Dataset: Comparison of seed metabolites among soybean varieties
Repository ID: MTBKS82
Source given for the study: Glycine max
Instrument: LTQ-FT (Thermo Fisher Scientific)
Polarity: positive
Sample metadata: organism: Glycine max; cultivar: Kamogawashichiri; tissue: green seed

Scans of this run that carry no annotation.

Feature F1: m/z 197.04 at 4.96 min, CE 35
	151.00   100

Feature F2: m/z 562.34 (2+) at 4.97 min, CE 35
	307.25   6
	400.51   17
	432.56   10
	474.92   12
	475.59   7
	531.68   20
	532.82   9
	533.65   100
	534.64   26
	553.60   14
	554.57   5
	856.54   15
	857.59   9
	858.57   6

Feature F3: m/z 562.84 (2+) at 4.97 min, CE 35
	400.56   17
	432.51   11
	442.09   4
	474.86   9
	475.75   8
	531.65   15
	533.67   100
	534.57   25
	553.59   17
	554.58   5
	799.50   6
	856.47   12
	857.56   9
	858.61   5

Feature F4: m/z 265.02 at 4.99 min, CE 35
	223.98   100
	225.09   18
	241.81   16
	242.78   3

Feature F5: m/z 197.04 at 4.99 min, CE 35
	151.01   100

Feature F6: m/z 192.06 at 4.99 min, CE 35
	150.04   37
	151.04   100
	152.06   10

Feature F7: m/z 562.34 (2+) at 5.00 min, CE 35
	400.29   15
	401.00   17
	432.56   14
	441.51   8
	475.13   24
	484.16   10
	531.75   31
	533.33   92
	534.13   100
	535.08   21
	553.58   26
	799.42   9
	856.51   18
	857.48   12

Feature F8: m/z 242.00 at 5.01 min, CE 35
	223.96   100
	225.07   6
	241.81   8

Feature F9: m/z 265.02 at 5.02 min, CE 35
	223.94   100
	224.98   17
	241.82   17
	242.81   4

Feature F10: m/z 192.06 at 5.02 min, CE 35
	150.02   44
	151.00   100
	151.96   10

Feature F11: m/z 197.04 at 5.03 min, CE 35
	150.99   100

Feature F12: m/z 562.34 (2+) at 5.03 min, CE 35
	400.49   12
	432.34   9
	433.06   8
	441.15   7
	475.14   23
	476.03   8
	484.19   6
	531.73   20
	532.72   10
	533.66   100
	534.57   27
	553.50   14
	856.56   11
	857.57   8

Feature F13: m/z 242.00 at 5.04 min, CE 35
	223.98   100
	224.95   7
	241.95   5

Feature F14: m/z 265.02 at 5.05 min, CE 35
	223.98   100
	225.09   20
	241.81   17
	242.92   3

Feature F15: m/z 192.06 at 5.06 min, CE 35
	150.01   58
	151.04   100
	152.08   24

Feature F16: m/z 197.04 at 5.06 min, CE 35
	150.98   100

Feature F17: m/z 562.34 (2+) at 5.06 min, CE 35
	400.48   13
	432.46   10
	475.13   17
	476.07   7
	531.63   20
	532.67   10
	533.68   100
	534.60   24
	553.39   8
	554.12   7
	799.34   5
	856.48   12
	857.51   7
	858.54   5

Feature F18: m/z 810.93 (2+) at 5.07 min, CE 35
	666.06   17
	679.77   51
	680.38   42
	680.99   22
	722.66   20
	723.62   10
	736.47   100
	737.12   69
	787.84   11
	788.63   13
	1164.60   19
	1165.50   15
	1221.61   16
	1222.71   10

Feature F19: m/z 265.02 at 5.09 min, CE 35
	223.95   100
	225.06   17
	241.86   16
	242.90   2

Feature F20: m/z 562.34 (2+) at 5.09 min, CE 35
	307.36   8
	400.34   18
	401.07   13
	432.50   14
	475.16   29
	476.15   8
	531.65   31
	533.29   100
	534.11   91
	534.92   11
	553.59   21
	856.49   19
	857.50   10
	858.59   8

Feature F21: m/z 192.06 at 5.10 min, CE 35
	150.06   69
	151.04   100
	151.98   30

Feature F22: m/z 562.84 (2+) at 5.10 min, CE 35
	307.27   7
	400.55   21
	432.61   10
	441.19   7
	474.80   9
	475.64   17
	531.67   25
	532.58   7
	533.64   100
	534.59   50
	553.60   18
	799.51   10
	856.60   16
	857.70   11

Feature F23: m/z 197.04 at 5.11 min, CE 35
	150.96   100

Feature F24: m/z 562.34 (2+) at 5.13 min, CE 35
	307.22   7
	400.58   26
	432.25   6
	433.18   10
	475.07   26
	484.08   8
	531.62   30
	533.38   90
	534.12   100
	535.00   12
	553.61   26
	799.41   10
	856.45   22
	857.52   15

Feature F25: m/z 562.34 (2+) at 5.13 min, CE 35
	400.51   19
	432.25   7
	433.06   7
	441.14   6
	474.87   12
	475.53   10
	531.67   21
	532.67   8
	533.65   100
	534.51   37
	553.53   16
	856.53   13
	857.61   8
	858.45   5

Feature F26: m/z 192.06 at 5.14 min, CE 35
	150.03   84
	151.03   100
	152.05   45
	167.91   2
	171.22   2

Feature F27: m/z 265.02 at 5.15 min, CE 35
	223.96   100
	225.07   19
	241.80   17
	242.82   3

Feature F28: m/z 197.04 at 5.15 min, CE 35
	150.98   100

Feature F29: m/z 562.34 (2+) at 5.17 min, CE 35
	400.56   19
	432.53   7
	474.79   13
	475.59   14
	531.41   8
	532.17   14
	533.65   100
	534.62   32
	553.62   17
	554.62   4
	799.50   5
	856.58   15
	857.56   8
	858.55   4

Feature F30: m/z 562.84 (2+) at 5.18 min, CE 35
	400.57   14
	401.46   5
	432.30   5
	433.14   5
	475.01   14
	476.15   6
	531.67   18
	532.66   7
	533.64   100
	534.65   30
	553.66   12
	799.50   5
	856.53   12
	857.58   7

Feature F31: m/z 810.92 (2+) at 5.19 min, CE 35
	666.19   13
	679.79   29
	680.56   37
	722.54   17
	723.57   7
	736.65   100
	737.58   21
	787.86   7
	788.72   6
	793.83   8
	1065.53   9
	1164.52   23
	1165.61   11
	1166.62   6

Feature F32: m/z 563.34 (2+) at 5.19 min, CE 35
	400.55   15
	401.30   4
	432.56   9
	475.18   11
	531.71   21
	532.73   6
	533.71   100
	534.61   30
	553.61   16
	554.54   7
	799.44   5
	856.43   11
	857.45   6
	858.50   5

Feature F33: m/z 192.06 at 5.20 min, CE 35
	150.03   100
	151.00   99
	152.05   53
	170.55   5
	171.61   2

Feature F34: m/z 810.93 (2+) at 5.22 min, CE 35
	666.16   14
	680.07   59
	681.01   11
	722.76   19
	727.55   9
	736.64   100
	737.57   19
	787.94   8
	788.68   12
	1065.62   7
	1164.65   14
	1165.55   11
	1221.62   10
	1222.66   6

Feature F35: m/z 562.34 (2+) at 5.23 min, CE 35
	307.36   5
	400.54   14
	432.52   7
	475.16   14
	531.71   20
	533.60   100
	534.51   29
	553.34   7
	554.07   11
	799.54   5
	856.48   15
	857.52   10
	858.48   5
	896.53   5

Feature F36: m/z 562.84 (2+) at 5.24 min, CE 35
	400.30   8
	401.08   13
	432.52   12
	441.13   7
	474.75   10
	475.67   9
	531.69   21
	533.57   100
	534.57   32
	553.59   19
	554.69   5
	799.41   5
	856.51   10
	857.57   8

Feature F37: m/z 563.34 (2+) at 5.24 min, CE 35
	400.43   18
	432.36   12
	433.48   8
	441.06   8
	475.09   16
	476.14   9
	531.74   26
	533.30   81
	534.12   100
	535.13   17
	553.55   28
	799.44   8
	856.57   19
	857.58   12

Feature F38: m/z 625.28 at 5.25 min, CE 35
	195.22   6
	381.31   7
	395.40   12
	396.32   6
	411.41   6
	412.63   5
	413.38   41
	414.36   13
	448.23   3
	450.26   4
	593.20   18
	594.44   6
	607.38   100
	608.41   32

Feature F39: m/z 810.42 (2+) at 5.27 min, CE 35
	666.12   14
	667.11   5
	680.09   60
	681.09   12
	722.87   19
	736.66   100
	737.62   20
	788.15   16
	793.27   7
	1065.51   9
	1164.59   22
	1165.63   13
	1221.56   11
	1222.73   5

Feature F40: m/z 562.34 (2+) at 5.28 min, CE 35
	400.55   12
	401.52   5
	432.55   9
	441.16   6
	475.21   13
	531.63   20
	532.60   11
	533.65   100
	534.70   26
	540.64   5
	553.61   13
	799.60   7
	856.53   12
	857.61   9

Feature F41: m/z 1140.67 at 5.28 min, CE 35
	1010.72   3
	1011.59   4
	1053.68   4
	1054.62   3
	1055.78   3
	1081.66   100
	1082.71   50
	1083.72   19
	1084.67   4
	1111.65   4
	1121.72   46
	1122.68   22
	1123.63   11
	1124.51   2

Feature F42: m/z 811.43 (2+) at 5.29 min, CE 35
	665.91   8
	666.67   6
	680.07   49
	680.96   10
	722.67   15
	736.60   100
	737.54   24
	788.18   21
	789.17   8
	793.54   8
	1065.60   9
	1164.58   18
	1165.65   14
	1221.60   10

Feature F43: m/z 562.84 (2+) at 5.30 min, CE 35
	307.28   5
	400.46   8
	432.61   12
	441.18   6
	475.16   16
	531.40   6
	532.26   12
	533.63   100
	534.59   42
	553.14   6
	553.78   7
	799.46   6
	856.64   11
	857.51   8

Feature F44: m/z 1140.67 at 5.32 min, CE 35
	879.59   2
	914.53   3
	1010.45   4
	1053.65   5
	1054.55   3
	1081.65   100
	1082.68   54
	1083.66   25
	1084.60   6
	1112.73   3
	1121.72   37
	1122.72   25
	1123.68   9
	1124.65   3

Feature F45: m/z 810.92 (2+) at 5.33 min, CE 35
	666.11   18
	680.05   73
	680.99   16
	722.57   17
	723.55   10
	727.71   8
	736.64   100
	737.53   25
	788.04   14
	788.71   9
	1065.61   9
	1164.63   25
	1165.63   12
	1221.57   11

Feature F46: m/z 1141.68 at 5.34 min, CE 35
	1010.55   5
	1011.65   2
	1053.63   2
	1054.70   2
	1081.59   100
	1082.68   63
	1083.70   25
	1084.66   7
	1111.61   4
	1121.67   39
	1122.68   26
	1123.68   11
	1124.69   4

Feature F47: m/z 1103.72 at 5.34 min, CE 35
	485.44   16
	486.47   16
	607.33   15
	632.53   12
	647.32   32
	648.26   12
	665.30   100
	666.46   47
	745.35   13
	892.28   18
	894.23   16
	1043.47   42
	1044.54   26
	1083.66   25

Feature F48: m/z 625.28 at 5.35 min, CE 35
	381.36   11
	395.29   11
	411.41   15
	413.38   47
	414.34   11
	468.70   38
	470.88   15
	486.73   41
	487.70   18
	488.75   70
	489.83   11
	490.80   36
	607.39   100
	608.49   45

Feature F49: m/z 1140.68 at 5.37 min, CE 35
	1010.68   3
	1011.70   2
	1053.67   3
	1054.75   2
	1081.67   100
	1082.71   58
	1083.72   20
	1084.67   7
	1121.66   34
	1122.68   29
	1123.74   8

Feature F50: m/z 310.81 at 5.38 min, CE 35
	174.92   58
	212.85   100
	246.18   3
	282.14   3
	292.87   3

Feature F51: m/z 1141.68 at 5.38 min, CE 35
	1010.60   4
	1011.59   3
	1053.77   3
	1081.69   100
	1082.69   56
	1083.71   26
	1084.69   9
	1085.68   2
	1111.63   3
	1112.70   3
	1121.62   35
	1122.69   22
	1123.74   10
	1124.64   3

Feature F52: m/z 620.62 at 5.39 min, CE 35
	213.00   3
	348.88   4
	484.67   100
	485.84   3
	522.60   5

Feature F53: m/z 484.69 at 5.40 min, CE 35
	212.94   6
	348.79   100

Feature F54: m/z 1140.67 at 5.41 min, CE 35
	914.56   2
	1010.59   6
	1011.63   3
	1053.69   5
	1054.60   3
	1055.75   2
	1081.62   100
	1082.65   53
	1083.67   20
	1084.71   6
	1121.71   38
	1122.68   25
	1123.68   9

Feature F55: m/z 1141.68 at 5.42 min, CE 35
	1010.65   4
	1011.68   3
	1053.68   2
	1081.69   100
	1082.69   60
	1083.61   24
	1084.63   8
	1111.71   3
	1121.69   38
	1122.66   23
	1123.72   10
	1124.79   4

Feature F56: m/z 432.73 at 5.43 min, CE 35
	348.89   4
	364.98   2
	386.75   100

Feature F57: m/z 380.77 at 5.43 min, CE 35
	296.79   100
	310.02   6
	311.01   19
	311.98   40
	313.01   6
	314.14   3
	362.16   4

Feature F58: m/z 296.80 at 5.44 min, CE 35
	212.91   100
	251.17   2

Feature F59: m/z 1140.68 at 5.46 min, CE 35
	1010.57   5
	1011.57   2
	1053.70   6
	1081.62   100
	1082.64   60
	1083.63   26
	1084.73   5
	1111.62   3
	1112.65   3
	1121.73   33
	1122.70   24
	1123.73   7
	1124.76   3

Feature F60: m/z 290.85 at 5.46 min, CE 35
	123.03   3
	206.87   100
	208.03   2

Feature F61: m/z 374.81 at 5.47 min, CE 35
	290.76   100
	308.03   25

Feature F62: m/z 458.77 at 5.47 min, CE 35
	206.88   16
	290.75   100
	374.66   27

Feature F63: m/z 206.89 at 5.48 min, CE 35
	122.97   100

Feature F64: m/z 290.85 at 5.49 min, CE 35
	122.97   3
	206.87   100

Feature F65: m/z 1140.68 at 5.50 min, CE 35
	1010.44   4
	1011.57   3
	1053.60   3
	1054.48   4
	1081.65   100
	1082.67   57
	1083.64   26
	1084.72   6
	1111.84   3
	1112.69   2
	1121.65   36
	1122.64   20
	1123.64   8
	1124.65   3

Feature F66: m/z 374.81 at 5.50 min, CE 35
	290.78   100
	308.06   22
	315.00   5

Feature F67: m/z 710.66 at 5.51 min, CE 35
	290.88   15
	374.77   3
	458.63   25
	502.54   4
	542.48   100
	543.56   5
	544.58   14
	574.44   3
	604.45   27
	624.81   3
	625.81   10
	626.50   27
	627.63   3
	650.59   8

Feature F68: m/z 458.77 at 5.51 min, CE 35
	206.93   14
	290.80   100
	374.05   3
	374.68   23
	398.90   3

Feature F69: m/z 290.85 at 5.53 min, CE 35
	122.97   3
	206.85   100

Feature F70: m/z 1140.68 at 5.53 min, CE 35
	1008.47   3
	1010.68   4
	1053.62   3
	1054.65   4
	1081.65   100
	1082.65   57
	1083.70   21
	1084.63   6
	1111.58   2
	1112.56   2
	1121.66   41
	1122.70   24
	1123.72   10
	1124.72   2

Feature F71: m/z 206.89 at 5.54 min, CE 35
	122.93   100

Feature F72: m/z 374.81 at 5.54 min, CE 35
	290.78   100
	308.02   14
	314.95   5

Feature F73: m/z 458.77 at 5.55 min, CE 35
	206.99   16
	290.75   100
	374.60   28
	398.91   2

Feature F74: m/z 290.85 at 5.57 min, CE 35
	122.99   3
	206.91   100
	208.05   2

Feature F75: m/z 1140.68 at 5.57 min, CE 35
	1010.64   5
	1011.60   3
	1053.60   3
	1054.60   4
	1081.63   100
	1082.69   62
	1083.72   22
	1084.79   7
	1111.63   3
	1121.68   36
	1122.67   23
	1123.68   8

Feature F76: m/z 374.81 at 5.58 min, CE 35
	290.81   100
	307.98   11
	314.94   2

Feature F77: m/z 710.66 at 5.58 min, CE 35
	290.87   12
	374.65   4
	458.53   28
	541.84   8
	542.55   100
	543.68   5
	544.61   6
	574.57   5
	604.51   10
	624.91   4
	625.88   11
	626.55   19
	646.64   4
	664.46   4

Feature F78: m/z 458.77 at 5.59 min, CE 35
	206.95   14
	290.78   100
	374.62   26

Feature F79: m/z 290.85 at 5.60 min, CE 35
	122.94   2
	206.86   100

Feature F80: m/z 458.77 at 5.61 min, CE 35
	206.92   17
	290.78   100
	374.62   26

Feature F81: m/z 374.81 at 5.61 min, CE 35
	290.77   100
	308.11   7

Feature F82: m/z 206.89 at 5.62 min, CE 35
	122.91   100

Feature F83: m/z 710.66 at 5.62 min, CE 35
	290.90   10
	374.66   3
	458.55   26
	542.52   100
	543.52   5
	574.48   3
	604.46   3
	624.74   4
	625.86   7
	626.46   19
	627.49   2
	646.43   4
	686.31   2

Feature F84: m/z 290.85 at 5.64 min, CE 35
	122.94   3
	206.87   100
	207.95   2

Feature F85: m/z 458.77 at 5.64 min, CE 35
	206.90   15
	290.79   100
	374.58   25

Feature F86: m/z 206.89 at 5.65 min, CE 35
	122.93   100

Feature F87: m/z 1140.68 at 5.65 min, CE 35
	914.71   2
	1010.47   7
	1011.53   3
	1053.68   4
	1081.63   100
	1082.64   56
	1083.64   24
	1084.72   7
	1111.60   2
	1121.68   40
	1122.69   22
	1123.63   11

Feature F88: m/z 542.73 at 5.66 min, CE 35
	290.83   17
	374.62   8
	458.54   100
	459.54   3

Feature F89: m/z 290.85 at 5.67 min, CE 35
	123.03   3
	206.86   100

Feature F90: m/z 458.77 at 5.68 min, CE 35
	207.00   16
	290.76   100
	291.73   2
	374.57   24

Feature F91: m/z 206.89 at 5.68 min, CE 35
	122.91   100
